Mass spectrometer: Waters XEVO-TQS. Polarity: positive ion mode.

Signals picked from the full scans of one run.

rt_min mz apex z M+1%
1.45 98.132 3.2e6 - -
1.47 84.819 3.5e6 - -
1.47 102.164 3.3e6 - -
1.47 313.509 3.0e6 - -
1.47 177.434 2.7e6 - -
1.49 182.107 3.8e6 - -
1.49 129.942 3.3e6 - -
1.50 84.883 3.4e6 - -
1.50 191.323 3.3e6 - -
1.50 190.747 2.6e6 - -
1.52 74.322 3.7e6 - -
1.52 132.055 3.1e6 - -
1.54 159.833 3.5e6 - -
1.54 183.515 3.5e6 - -
1.54 140.823 3.0e6 - -
1.55 115.861 3.5e6 - -
1.57 102.036 3.3e6 - -
1.57 140.631 3.2e6 - -
1.57 140.567 3.1e6 - -
1.59 101.844 3.2e6 - -
1.60 300.900 3.9e6 - -
1.60 178.586 3.6e6 - -
1.60 132.823 3.6e6 - -
1.60 101.716 3.2e6 - -
1.60 55.888 2.8e6 - -
1.62 301.028 3.7e6 - -
1.62 87.635 3.7e6 - -
1.62 184.283 3.6e6 - -
1.62 226.910 3.6e6 - -
1.62 115.669 3.0e6 - -
1.64 149.912 3.8e6 - -
1.64 101.908 3.7e6 - -
1.64 118.934 3.4e6 - -
1.65 300.772 3.8e6 - -
1.65 199.004 3.2e6 - -
1.67 118.998 3.5e6 - -
1.67 133.079 3.1e6 - -
1.67 149.272 3.1e6 - -
1.69 198.940 3.8e6 - -
1.69 87.891 3.6e6 - -
1.69 144.664 3.6e6 - -
1.69 140.759 3.6e6 - -
1.69 129.750 3.5e6 - -
1.69 123.670 3.0e6 - -
1.70 87.763 3.4e6 - -
1.72 144.920 3.3e6 - -
1.72 219.102 3.0e6 - -
1.74 116.181 3.8e6 - -
1.74 55.760 3.1e6 - -
1.74 199.388 3.0e6 - -
1.74 563.641 2.8e6 - -
1.75 181.979 3.6e6 - -
1.75 132.631 3.4e6 - -
1.77 127.638 3.5e6 - -
1.79 98.196 3.7e6 - -
1.79 171.034 3.4e6 - -
1.79 133.847 3.4e6 - -
1.79 128.214 3.1e6 - -
1.79 282.723 3.1e6 - -
1.80 144.792 3.6e6 - -
1.82 87.635 3.8e6 - -
1.82 142.231 3.8e6 - -
1.82 128.150 3.7e6 - -
1.82 141.399 3.4e6 - -
1.82 218.654 3.2e6 - -
1.84 564.217 3.8e6 - -
1.84 170.778 3.6e6 - -
1.84 115.989 3.5e6 - -
1.84 159.961 3.4e6 - -
1.84 143.896 2.8e6 - -
1.84 103.828 2.7e6 - -
1.85 178.714 3.7e6 - -
1.85 102.036 3.6e6 - -
1.85 118.806 3.3e6 - -
1.85 101.908 3.2e6 - -
1.85 564.281 2.8e6 - -
1.87 142.551 3.8e6 - -
1.87 563.769 3.3e6 - -
1.87 170.714 2.7e6 - -
1.89 60.625 3.8e6 - -
1.89 119.318 3.8e6 - -
1.89 140.887 3.5e6 - -
1.89 96.276 3.4e6 - -
1.89 119.126 3.4e6 - -
1.89 56.016 3.1e6 - -
1.89 141.079 2.9e6 - -
1.90 149.848 3.6e6 - -
1.90 143.768 3.3e6 - -
1.90 141.015 3.0e6 - -
1.92 145.048 3.6e6 - -
1.92 117.717 3.3e6 - -
1.92 198.748 3.2e6 - -
1.94 149.272 3.6e6 - -
1.94 88.019 3.6e6 - -
1.94 218.782 3.1e6 - -
1.94 179.290 2.4e6 - -
1.96 300.708 3.8e6 - -
1.96 164.249 3.8e6 - -
1.97 115.733 3.7e6 - -
1.97 300.452 3.7e6 - -
1.97 182.043 3.2e6 - -
1.99 133.079 3.2e6 - -
1.99 178.586 3.1e6 - -
1.99 142.551 3.1e6 - -
1.99 143.255 3.0e6 - -
2.01 123.606 3.8e6 - -
2.01 178.650 3.6e6 - -
2.02 115.925 3.8e6 - -
2.02 140.695 2.8e6 - -
2.04 123.670 3.9e6 - -
2.04 88.147 3.4e6 - -
2.04 133.655 2.8e6 - -
2.06 87.379 3.7e6 - -
2.06 99.860 3.7e6 - -
2.06 99.668 3.5e6 - -
2.06 182.171 3.2e6 - -
2.06 218.717 2.9e6 - -
2.07 119.062 3.5e6 - -
2.07 165.273 2.9e6 - -
2.09 180.378 3.8e6 - -
2.09 117.653 3.4e6 - -
2.09 103.828 3.3e6 - -
2.09 61.201 3.1e6 - -
2.11 87.699 3.6e6 - -
2.11 118.998 3.3e6 - -
2.12 159.257 3.1e6 - -
2.14 103.764 2.9e6 - -
2.16 198.876 3.8e6 - -
2.16 99.284 3.6e6 - -
2.16 102.036 3.2e6 - -
2.16 129.878 3.1e6 - -
2.16 99.732 2.7e6 - -
2.17 149.976 3.9e6 - -
2.17 118.742 3.7e6 - -
2.19 300.708 3.6e6 - -
2.19 133.015 3.2e6 - -
2.19 216.797 2.7e6 - -
2.21 98.324 3.9e6 - -
2.21 301.220 3.8e6 - -
2.21 130.070 3.7e6 - -
2.21 198.812 3.5e6 - -
2.21 133.719 3.4e6 - -
2.21 219.102 3.2e6 - -
2.22 218.782 3.4e6 - -
2.22 195.100 3.3e6 - -
2.22 283.107 3.2e6 - -
2.22 100.116 3.1e6 - -
2.22 144.088 3.0e6 - -
2.22 563.897 3.0e6 - -
2.24 115.797 3.5e6 - -
2.24 162.265 3.2e6 - -
2.24 143.703 2.9e6 - -
2.26 179.226 3.7e6 - -
2.26 87.827 3.5e6 - -
2.26 55.952 2.9e6 - -
2.27 182.043 3.4e6 - -
2.27 199.388 3.3e6 - -
2.27 193.884 3.3e6 - -
2.27 87.763 3.2e6 - -
2.29 115.861 3.9e6 - -
2.29 564.153 3.9e6 - -
2.29 282.851 3.7e6 - -
2.29 117.589 3.4e6 - -
2.29 300.516 3.4e6 - -
2.31 128.022 3.6e6 - -
2.31 184.283 3.4e6 - -
2.31 150.104 3.1e6 - -
2.32 116.053 3.2e6 - -
2.32 103.828 3.1e6 - -
2.32 84.819 3.1e6 - -
2.32 123.542 2.7e6 - -
2.34 85.203 3.7e6 - -
2.34 58.449 3.6e6 - -
2.34 56.080 3.3e6 - -
2.34 144.728 3.3e6 - -
2.36 60.561 3.9e6 - -
2.36 143.832 3.3e6 - -
2.37 199.452 3.5e6 - -
2.37 141.015 3.4e6 - -
2.37 227.038 3.3e6 - -
2.37 87.635 3.3e6 - -
2.37 140.951 3.2e6 - -
2.37 144.600 3.2e6 - -
2.37 149.784 2.9e6 - -
2.37 88.211 2.8e6 - -
2.39 85.011 3.4e6 - -
2.39 115.989 3.2e6 - -
2.41 127.574 3.8e6 - -
2.41 145.112 3.6e6 - -
2.41 193.948 3.3e6 - -
2.41 87.699 2.6e6 - -
2.42 87.379 3.8e6 - -
2.42 149.272 3.6e6 - -
2.42 132.951 3.2e6 - -
2.44 118.165 3.1e6 - -
2.44 88.019 2.9e6 - -
2.46 177.370 3.5e6 - -
2.46 123.734 3.4e6 - -
2.46 182.171 3.0e6 - -
2.46 170.842 2.8e6 - -
